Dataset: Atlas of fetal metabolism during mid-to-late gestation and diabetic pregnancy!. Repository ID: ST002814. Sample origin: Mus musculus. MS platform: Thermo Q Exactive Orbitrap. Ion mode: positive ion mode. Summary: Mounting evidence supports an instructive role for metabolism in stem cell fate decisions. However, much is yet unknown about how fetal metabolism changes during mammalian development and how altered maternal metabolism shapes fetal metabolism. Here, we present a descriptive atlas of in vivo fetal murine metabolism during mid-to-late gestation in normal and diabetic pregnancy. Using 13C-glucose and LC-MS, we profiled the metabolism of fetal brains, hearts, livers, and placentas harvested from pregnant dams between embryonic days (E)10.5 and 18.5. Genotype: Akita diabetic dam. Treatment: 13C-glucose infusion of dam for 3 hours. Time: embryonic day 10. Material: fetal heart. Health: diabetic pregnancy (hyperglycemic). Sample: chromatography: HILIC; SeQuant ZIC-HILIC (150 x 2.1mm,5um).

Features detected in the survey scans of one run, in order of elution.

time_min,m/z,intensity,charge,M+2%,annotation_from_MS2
1.46,544.365,8.8e5,-,-,
1.46,776.234,8.0e5,-,-,
1.46,780.555,8.0e5,-,-,
1.46,70.926,7.5e5,-,-,
1.46,832.586,7.5e5,1,-,
1.46,540.428,7.2e5,-,-,
1.46,502.280,6.9e5,3,-,
1.46,777.235,6.5e5,1,-,
1.46,850.253,5.3e5,-,-,
1.46,149.096,4.8e5,-,-,
1.46,612.165,4.5e5,-,-,
1.46,463.784,3.5e5,-,-,
1.46,478.976,3.2e5,-,-,
1.50,502.318,9.4e7,1,-,C29H44NO6+
1.50,485.291,1.6e7,1,24,C29H41O6+
1.50,918.579,1.2e7,1,17,
1.50,768.571,8.9e6,1,14,
1.50,452.323,6.8e6,1,-,
1.50,435.396,6.4e6,1,-,
1.50,384.773,6.2e6,2,-,
1.50,782.573,3.7e6,1,77,
1.50,902.584,2.9e6,1,41,
1.50,806.571,2.4e6,1,-,
1.50,808.586,2.1e6,1,-,
1.50,433.380,2.0e6,1,-,
1.50,338.342,1.8e6,1,-,
1.50,450.380,1.8e6,-,-,
1.50,583.379,1.8e6,2,-,
1.50,810.602,1.7e6,1,-,
1.50,619.615,1.6e6,1,-,
1.50,756.555,1.4e6,1,-,
1.50,599.392,1.3e6,-,-,
1.50,310.311,1.2e6,-,-,
1.50,451.391,1.2e6,-,-,
1.50,816.556,1.2e6,1,-,
1.50,293.192,1.2e6,-,-,
1.50,379.249,1.1e6,-,-,
1.50,391.285,1.1e6,-,-,
1.50,591.583,1.1e6,-,-,
1.50,337.202,1.1e6,-,-,
